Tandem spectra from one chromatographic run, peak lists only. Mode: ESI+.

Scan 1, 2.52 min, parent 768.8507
768.8463:100 445.2536:38 574.2983:24 645.3220:23 759.4109:14 175.1181:13 758.4059:10 301.1176:10 187.0703:10 256.0946:9 274.1064:9 371.1276:8 499.1820:8 246.1069:8 675.8177:8 676.3184:8 446.2590:7 661.8881:7 517.1968:7 760.3293:7 744.9881:6 676.8322:6

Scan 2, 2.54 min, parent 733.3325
733.3331:100 239.1036:29 574.2846:24 645.3378:22 136.0754:21 202.0872:14 644.0082:13 646.3320:13 259.1085:13 242.0797:11 711.3902:11 729.7661:11 663.0056:11 472.2764:11 353.1454:10 645.5527:10 193.0949:10 697.5145:10 632.8380:10 727.1906:9 725.3359:9 292.1086:9

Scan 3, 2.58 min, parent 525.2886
525.2867:100 129.1031:4 496.1978:4 159.0812:3 294.9131:3 298.9677:3 418.1281:3 253.9954:3 303.9683:3 522.2594:3 234.1189:2 221.1026:2 338.9252:2 521.9192:2 269.0360:2 522.0206:2 463.8990:2 499.0620:2 523.1616:2

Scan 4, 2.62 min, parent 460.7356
263.1391:100 264.1404:14 364.7227:12 456.9177:12 235.1219:11 329.6718:11 350.1691:11 378.2292:11 301.1599:10 396.2410:9 167.1160:8 356.1592:7 128.9544:7 452.2281:7 355.6888:7 120.0850:7 378.6918:7 330.1708:7 369.6966:7 307.6664:6 399.0090:6 123.1112:6

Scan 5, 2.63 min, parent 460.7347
263.1380:100 460.7339:29 451.7271:21 350.1699:20 264.1447:16 378.6939:15 364.2036:11 320.6629:11 185.0919:11 452.2253:11 425.2314:8 112.0862:8 387.1804:8 120.0815:7 378.1862:7 321.1691:7 424.2264:7 166.0889:7 263.1753:5 369.6929:5 379.6968:5 330.1794:4

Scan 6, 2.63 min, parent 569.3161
569.3166:100 407.9478:6 514.2987:5 473.9846:5 503.2616:5 87.0150:4 160.9932:4 452.9175:4 252.1643:4 408.9316:4 486.0018:4 303.8944:4 359.0234:4 308.8621:4 485.2037:4 312.1348:3 360.9395:3 404.9060:3 488.8296:3 566.1190:3 506.8556:3

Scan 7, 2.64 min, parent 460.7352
263.1386:100 254.1600:13 378.1950:13 264.1493:13 369.2003:11 355.1948:10 460.7382:10 298.9779:7 157.1007:7 363.0047:6 363.6841:6 320.6525:6 230.0855:5 84.0693:5 350.1637:5 450.8763:5 378.6985:5 267.1607:5 292.8747:5 237.1376:4 318.9907:4 396.8163:4

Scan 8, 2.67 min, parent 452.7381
263.1405:100 370.1953:21 452.7325:13 264.1442:13 350.1711:11 361.1916:10 239.0927:8 370.7000:8 408.2397:7 321.6664:6 371.2071:6 312.6691:5 299.1597:5 120.0820:5 166.0917:5 185.0913:4 265.1445:4 254.1694:3 237.1340:3 356.2020:3 443.7286:3 409.2285:2

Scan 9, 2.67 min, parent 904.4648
904.4687:100 887.4778:11 399.2055:9 237.1318:8 880.9995:7 263.1375:7 360.1392:7 468.2090:7 830.3857:7 510.2892:6 900.6595:6 579.6688:6 499.0043:6 793.9704:6 376.1703:6 728.8518:6 741.5237:6 747.0059:6 274.0859:5 274.1517:5 458.1908:5 372.2255:5

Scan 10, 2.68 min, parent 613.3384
613.3448:100 263.1436:12 286.1539:11 310.1331:10 462.1920:10 492.6605:10 449.2119:9 213.0921:9 470.6960:9 464.8849:9 498.2518:8 84.0478:8 283.8729:8 317.1215:8 573.7781:8 160.0945:8 448.0041:8 421.1754:8 338.1476:7 341.1715:7 264.1513:7 284.1327:7

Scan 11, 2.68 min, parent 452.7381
263.1395:100 452.7376:32 264.1425:24 370.1965:19 361.1902:11 350.1722:11 443.7294:9 120.0824:8 321.6747:8 370.7013:7 313.1697:6 356.2010:6 408.2339:5 371.1968:5 195.1172:4 274.1628:4 444.2251:4 355.1902:4 356.7059:4 185.0975:3 112.0880:3 362.2053:3

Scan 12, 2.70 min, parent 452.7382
263.1402:100 264.1415:22 350.1680:18 452.7370:17 370.2003:14 443.7276:12 370.7014:8 361.1881:7 444.2381:7 347.6927:6 429.7337:6 312.6664:6 254.1559:5 195.1143:5 263.1056:4 356.2022:4 437.7357:4 338.6805:4 127.0863:3 369.2439:3 168.0700:3 230.1228:3

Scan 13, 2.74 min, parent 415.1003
415.1038:100 408.3965:18 335.0868:17 303.0589:14 397.0900:12 271.0240:11 231.1311:10 371.0019:9 394.9952:9 397.1518:9 413.1974:8 357.0042:7 239.0635:7 381.0222:6 413.1320:6 299.0060:5 317.1279:4 389.0172:4

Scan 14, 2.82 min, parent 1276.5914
998.7282:100 1048.4572:100 457.2610:98 1048.9741:95 344.1784:86 1251.4349:71 1215.5383:68 626.2457:57 1220.9041:57 1171.5323:55 823.1465:54 204.0865:52 1246.4183:52 132.9893:50 343.1517:50 1040.6912:50 644.0145:46 1133.2728:46 471.1772:45 584.2578:45 1201.4757:43 1257.7455:43

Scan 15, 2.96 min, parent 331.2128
283.1091:100 308.0888:53 241.0966:51 305.0873:51 329.1779:44 190.9833:43 183.0627:41 243.1519:41 288.9363:38 266.0799:35 226.8954:32 259.0876:32 255.1110:30 307.9088:30 328.8747:28 204.0165:26 210.9085:22 296.1292:21

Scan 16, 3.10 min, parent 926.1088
226.1561:100 819.8132:100 879.6566:73 194.1168:71 804.1970:64 903.3502:64 647.0291:63 665.4588:63 115.0364:61 368.1586:61 763.8923:59 820.1431:59 216.1299:58 720.7292:58 924.5176:58 366.1571:56 722.9164:56 416.1845:54 712.0529:54 833.4159:54 891.0463:54 576.2527:53

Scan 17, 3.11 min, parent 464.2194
464.2164:100 297.1212:26 298.1275:8 404.2019:8 344.1881:7 300.1222:6 341.1679:6 288.1547:6 357.9897:6 173.0777:5 332.1693:5 345.8862:5 270.1265:5 80.0532:5 449.0088:5 377.1927:5 235.0914:5 285.8350:5 314.1233:4 209.1045:4 462.2720:4 439.9510:4

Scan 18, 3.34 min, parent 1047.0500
343.2114:100 1047.0397:49 215.1402:49 274.0919:46 204.0877:38 344.2054:38 328.2217:33 802.4685:31 1042.5215:30 1039.3230:23 976.0302:23 1033.7950:22 326.1799:21 680.8987:20 427.2962:19 1005.7401:19 688.8834:18 1019.3651:18 1026.6521:17 329.2217:17 483.2407:17 999.5832:17

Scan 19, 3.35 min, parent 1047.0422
343.2085:100 1047.0420:68 215.1382:33 292.1035:33 274.0962:29 427.2910:23 328.2254:22 187.1452:16 284.1260:16 126.0531:16 186.0804:14 997.7033:14 1043.1780:13 205.0914:13 256.0884:13 967.0578:12 344.2095:12 197.0466:11 1044.7529:11 546.3582:10 704.6164:10 771.3842:10

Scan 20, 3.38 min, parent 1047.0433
343.2076:100 274.0918:47 1047.0332:41 204.0848:35 215.1376:28 344.2188:21 187.1441:18 427.2840:18 1000.9478:16 1043.1985:15 1044.0598:15 186.0803:15 144.0665:14 272.1704:13 569.3788:12 740.3763:12 428.3087:12 989.2587:12 1043.5304:12 1032.2355:12 366.1347:11 843.4320:11

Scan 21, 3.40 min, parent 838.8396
343.2094:100 187.1440:35 215.1385:33 328.2243:25 344.2122:18 217.1344:16 272.1742:14 427.2952:10 261.1608:9 703.4132:8 120.0835:7 188.1492:6 213.1596:6 345.2055:6 185.1308:6 428.2967:6 505.2761:6 489.2626:5 86.0978:5 185.1653:5 257.1315:5 475.2576:5

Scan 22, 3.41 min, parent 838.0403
343.2083:100 187.1441:44 215.1383:32 838.0338:29 328.2231:25 272.1731:24 217.1363:23 427.2920:20 344.2143:19 376.1816:17 86.0990:13 358.2140:11 408.2257:10 278.1185:9 277.1242:9 219.1527:9 245.1339:9 803.4679:9 185.1677:9 795.4113:8 213.1614:7 329.2325:7

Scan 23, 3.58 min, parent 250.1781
250.1750:100 188.9240:9 97.0616:7 133.9648:6 186.9444:6 206.9688:6 80.9506:5 192.8473:5 241.0690:4

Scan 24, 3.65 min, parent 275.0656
275.0660:100 170.1177:2 237.1848:1 214.2139:1 249.0061:1 256.2658:1

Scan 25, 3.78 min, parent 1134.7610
187.1081:100 136.0760:55 288.1571:51 86.0973:30 416.2096:27 120.0831:24 1085.6575:24 1133.0453:23 219.1506:22 298.1418:20 1107.8339:19 1132.2755:19 1112.6902:19 574.3143:18 1091.9141:18 201.1230:18 342.1994:17 1116.2294:17 274.0902:17 1090.5979:17 1082.1025:17 1095.4708:16

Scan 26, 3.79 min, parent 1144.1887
288.1546:100 1142.5029:31 136.0757:30 169.0977:27 187.1062:26 1142.3859:26 416.2190:25 120.0819:24 1142.5964:22 147.0783:19 270.1432:17 184.1087:16 283.1483:16 289.1566:15 1101.4944:15 1136.2885:14 248.1297:14 1132.1017:13 1140.7843:13 1131.1060:13 574.2925:13 366.1713:13

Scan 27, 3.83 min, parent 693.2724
693.2747:100 355.1854:36 361.0739:34 602.9969:8 356.1952:7 531.2338:7 204.9526:7 614.5763:6 147.0768:6 530.7429:6 560.0013:6 601.0875:6 608.3347:6 650.6536:6 361.1847:5 90.9774:5 363.0790:5 387.0700:5 341.2297:4 664.0839:4 520.9787:4 570.8310:4

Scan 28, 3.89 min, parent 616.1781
616.1768:100 557.1592:51 558.0219:24 478.5420:21 289.9431:20 539.9946:15 351.9598:12 392.3935:12 574.0047:10 455.9802:10 497.1419:10 462.2023:9 527.4681:9 558.1622:9 176.9578:9 204.9543:9 614.2140:9 311.1754:8 250.0971:7 514.5953:7 574.0358:7 427.0367:7

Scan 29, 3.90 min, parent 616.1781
616.1758:100 557.1605:16 614.1818:8 558.1691:6 413.9782:4 498.1499:4 352.9477:3 477.9984:2 559.1702:2 379.1584:2 499.1686:2 540.0218:2 309.9357:2 510.1187:2 274.9267:2 237.1423:2 265.9412:2 370.0261:2 472.0063:2 531.0338:2 558.0138:2 84.0834:2

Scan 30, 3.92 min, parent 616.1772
616.1773:100 557.1675:15 614.1824:9 498.1486:6 558.1583:5 499.1501:3 555.1652:2 500.1661:1 540.0002:1 548.4733:1 497.1505:1 129.1031:1 496.1429:1 604.1846:1 556.4341:1 102.0524:1 582.2568:1 558.0081:1 559.1677:1 513.2353:1 572.7717:1 124.0808:1

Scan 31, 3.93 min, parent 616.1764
616.1772:100 557.1626:14 498.1521:7 558.1653:5 614.1815:4 499.1490:3 559.1680:1 497.1408:1 496.1615:1 555.1581:1 483.1191:1 539.9941:1 477.9619:1 247.9323:1 557.3650:1 480.2573:1 349.9672:1 524.1339:1 388.1737:1

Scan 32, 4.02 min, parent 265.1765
265.1803:100 202.9595:12 236.9231:10 221.1866:10 147.0773:9 121.1008:8 200.9234:6 203.1382:6

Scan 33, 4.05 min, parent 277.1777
277.1774:100 233.2285:6 257.8763:5 197.9416:5 212.8669:5 250.9409:5 217.9470:4 251.1192:3

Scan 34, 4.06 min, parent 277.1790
277.1775:100 255.1423:10 192.9587:7 217.0576:7 235.1444:6 275.0002:5

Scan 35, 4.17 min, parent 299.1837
299.1830:100 282.3085:10 282.2744:7 257.2498:5 253.1706:4

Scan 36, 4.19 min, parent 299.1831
299.1823:100 253.1765:13 111.0808:7 251.1351:6 139.1490:4

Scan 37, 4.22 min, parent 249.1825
249.1864:100 231.0861:13 84.0793:10 245.1475:10 211.1091:9 124.0768:7

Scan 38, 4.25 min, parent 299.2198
299.2195:100 192.0993:10 95.0903:8 229.1120:8 282.2809:8 80.9506:7 283.2229:7 231.8846:6 274.0262:5 227.1852:4

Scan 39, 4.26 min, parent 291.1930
291.1969:100 242.2549:15 263.3179:14 286.9771:13 250.9733:10 81.0756:9 283.1416:8 153.0261:7 148.9606:7 133.1014:7 210.0792:7

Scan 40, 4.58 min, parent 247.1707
124.0871:100 221.1486:38 212.1289:13 125.0987:11 212.1534:11 203.1349:6 218.2538:5

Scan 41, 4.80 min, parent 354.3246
331.3029:100 313.2927:53 332.3034:32 131.0853:23 354.3221:16 129.0659:13 330.7413:12 109.0485:12 289.2566:12 342.2519:12 123.1003:11 129.0826:11 127.0979:10 155.1243:10 337.1254:10 111.1198:9 136.0927:9 275.1957:9 147.0892:9 200.0063:9 265.2308:9 335.3067:9

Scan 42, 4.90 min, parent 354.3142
331.3007:100 313.2934:53 295.2811:44 113.0805:23 354.3149:20 314.2919:19 332.3046:16 352.3585:15 150.0542:13 78.0092:12 75.0298:12 161.1008:11 303.3726:11 349.3123:11 131.0924:10 181.0469:10 275.2834:10 301.2658:10 159.1190:9 230.1452:9 179.9630:9 256.0678:9

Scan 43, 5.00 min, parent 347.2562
347.2566:100 302.0198:12 221.0119:6 327.2659:5 301.9953:5 259.2460:5 277.1809:5 163.9605:4 229.0529:4 345.2450:4 345.3217:4 300.2545:3 287.2086:3 312.3151:2

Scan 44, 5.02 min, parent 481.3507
481.3492:100 339.2512:26 465.3663:18 467.3708:13 479.3790:11 338.2364:9 289.2541:9 479.3427:8 183.0939:8 277.2185:8 315.2327:8 337.1924:7 439.0815:7 405.3347:7 322.2419:7 199.0979:7 449.3688:7 155.1079:6 299.2714:6 323.2586:6 291.2359:6 478.6916:6

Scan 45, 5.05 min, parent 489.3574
489.3513:100 487.3381:97 315.1590:11 298.6712:10 175.1505:10 335.0076:10 419.3421:9 277.2201:9 349.2998:9 473.3359:9 486.4733:9 349.0216:8 431.2757:8 151.0921:8 357.2845:8 168.0427:8 263.0344:8 343.1761:8 486.3285:8 404.3567:7 487.4598:7 235.1677:7

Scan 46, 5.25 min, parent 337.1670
337.1648:100 225.0422:38 213.0424:26 174.9892:25 239.0612:24 189.0124:19 207.0701:18 181.0522:16 265.0833:16 181.0253:14 165.0245:13 215.0108:13 211.0260:12 255.0678:12 199.0247:11 241.0524:11 223.1065:11 185.0051:10 235.1146:10 236.0120:10 186.9830:10 244.0524:9

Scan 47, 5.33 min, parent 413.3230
413.3214:100 389.3433:15 371.1653:14 375.3184:12 336.2964:11 298.0323:11 109.0658:10 121.1003:9 345.8325:9 271.0030:8 75.0467:8 141.1314:8 131.0684:7 339.1856:7 77.0410:6 191.0675:6 299.2692:6 378.2172:6

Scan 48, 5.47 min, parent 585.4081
361.2303:100 585.4072:53 362.2371:19 583.4038:13 144.0708:7 361.2988:7 569.3838:7 271.2258:6 309.2052:6 385.1682:6 505.2801:6 583.3282:6 191.0031:6 383.2406:6 197.1535:6 345.3186:6 207.1045:6 307.1239:6 310.8393:6 345.2163:6 392.3479:6 408.9888:6

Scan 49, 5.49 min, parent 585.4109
361.2332:100 585.4128:95 362.2351:18 583.3939:8 363.2414:7 337.2318:6 297.1248:4 285.1492:3 571.4309:3 583.2460:2 327.2264:2 505.2968:2 299.1391:2

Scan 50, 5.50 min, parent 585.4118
585.4105:100 361.2313:84 362.2355:23 583.4003:18 339.2498:8 565.3971:6 567.3972:5 159.0642:5 327.2248:4 547.4357:4 333.1991:4 363.2448:4 582.4151:4 583.2518:4 177.1337:4 533.4611:4 568.4012:4 253.1434:3 197.1914:3 440.2563:3 551.3407:3 332.2042:3

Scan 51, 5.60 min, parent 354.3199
331.3005:100 113.0775:37 313.2915:31 332.3082:27 354.3219:21 101.0448:15 147.0829:14 280.2436:10 139.1512:10 343.8228:10 141.1659:9 77.0087:9 117.0798:9 271.2388:8 331.2463:8 129.0776:8 270.2502:8 139.0771:8 153.1690:8 314.2780:8 337.3174:8 151.1480:7

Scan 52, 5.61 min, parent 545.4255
543.4081:100 506.4278:24 542.4102:21 281.2499:18 493.4074:18 226.1911:17 447.3643:14 150.1006:13 326.1626:13 524.4404:12 397.3422:12 524.9040:12 83.0899:11 489.4200:11 233.1302:10 265.1849:10 299.2603:10 487.4028:10 530.4654:10 95.0485:10 293.2394:10 274.2216:10

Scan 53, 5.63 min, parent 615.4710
335.2177:100 613.4462:93 339.2477:79 337.2393:45 299.2637:31 338.2347:29 282.2484:25 336.2236:24 578.3468:21 599.4642:21 317.2100:19 473.3671:18 493.3271:18 613.3680:16 279.2430:16 296.2250:16 450.3640:15 471.3618:15 375.3845:15 519.3308:15 570.3338:15 333.2054:14

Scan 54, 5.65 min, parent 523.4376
503.4102:100 467.3868:72 505.4313:68 521.4366:41 506.4355:36 391.3582:35 487.4034:33 504.4108:31 245.2221:28 221.2335:27 485.4067:25 406.3727:24 83.0865:22 322.2862:22 488.4201:22 179.1816:21 469.4104:21 521.4084:21 263.2416:19 162.9096:17 329.8883:17 361.2687:16

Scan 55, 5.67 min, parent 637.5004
637.5050:100 635.4775:24 359.2167:11 634.4749:10 461.3655:8 195.1019:8 449.3594:8 429.2005:6 459.1925:6 599.5764:6 340.2602:6 396.0818:6 164.0522:5 149.1327:5 319.2607:5 357.2069:5 185.1553:5 213.0407:5 477.3877:5 200.9542:5 249.2568:5 477.3105:5

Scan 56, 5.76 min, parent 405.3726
405.3688:100 95.0852:16 165.1660:12 219.2133:12 364.2324:11 266.2159:10 403.3169:10 195.1386:10 109.0620:10 132.1004:9 341.6692:9 403.3610:9 123.1213:9 97.1014:8 360.3232:8 307.2444:8 111.1153:8 293.2626:8 308.2661:8 263.2777:7 223.1800:7 375.3574:7

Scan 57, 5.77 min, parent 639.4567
639.4568:100 359.2174:23 361.2326:22 323.1041:8 637.4357:8 353.2886:4 637.3720:4 247.0948:3 324.1095:3 636.4958:3 360.2234:3 306.0945:3 636.4304:2 637.1614:2 353.1791:2 338.1288:2 357.1950:2 125.1336:2 565.1613:2 637.2365:2 343.2256:2 463.3030:2

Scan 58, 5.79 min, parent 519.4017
239.1616:100 519.4036:98 303.2285:18 240.1636:15 377.2721:9 517.3863:8 237.1456:6 516.4168:5 499.3656:4 503.4107:4 115.0407:3 261.2147:3 293.2079:3 477.1494:3 197.0221:3 304.2325:3 505.4283:3 378.2572:2 257.1682:2 341.2474:2 109.1031:2 137.1032:2

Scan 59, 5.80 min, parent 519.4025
239.1632:100 519.4020:99 303.2327:19 240.1669:13 237.1428:9 377.2617:7 517.3815:6 304.2339:5 257.1985:4 517.4222:4 159.1185:4 251.1986:4 378.2548:3 257.1801:3 505.4222:3 295.2302:3 391.2483:3 165.1304:3 237.1130:3 267.1953:3 391.3606:3 473.2313:3

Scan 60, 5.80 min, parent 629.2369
331.1036:100 629.2311:74 332.1028:25 343.1081:19 337.1697:15 355.0698:14 344.1106:13 627.4766:13 309.2436:12 152.9976:10 118.0931:9 217.1732:9 459.2362:9 353.2250:9 251.0911:8 252.0715:8 593.4162:8 372.0996:8 399.3518:8 451.3428:8 626.6581:8 196.1420:8

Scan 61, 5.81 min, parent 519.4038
519.4037:100 239.1625:68 303.2262:20 517.3838:13 240.1647:11 503.4088:9 469.4008:6 237.1449:6 115.0404:6 391.3521:5 487.4222:5 304.2299:5 517.4179:4 517.4440:4 453.2397:4 351.2846:4 504.4091:4 129.0867:4 428.2821:4 516.4274:4 281.1922:3 282.2772:3

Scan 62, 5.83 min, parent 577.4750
577.4815:100 559.4773:68 557.4604:50 261.1409:47 561.4868:32 560.4697:28 189.1152:27 263.2388:26 575.4648:26 279.2297:23 293.2456:23 575.4348:22 97.1032:18 389.3447:18 403.3491:18 179.1431:17 171.1127:17 391.3559:14 435.3570:14 200.1475:14 259.2400:14 125.0963:14

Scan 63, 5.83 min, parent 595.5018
577.4818:100 559.4709:60 279.2321:57 203.1283:49 560.4833:48 435.3441:44 391.3575:36 139.1131:34 593.4763:33 405.3699:32 578.4987:30 185.1172:24 263.2403:20 375.3616:19 195.1412:19 436.3523:19 561.4856:18 579.4937:16 592.4617:15 277.2182:15 406.3743:14 97.1043:14

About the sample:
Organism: Homo sapiens
Instrument: maXis
Preparation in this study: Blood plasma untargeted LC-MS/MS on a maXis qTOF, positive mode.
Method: LC-MS/MS positive mode maXis
Clinical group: after antibiotics
Time: 005 min after dosing
Material: blood plasma
Treatment: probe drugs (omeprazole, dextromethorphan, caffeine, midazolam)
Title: INN - Drug Metabolism Blood
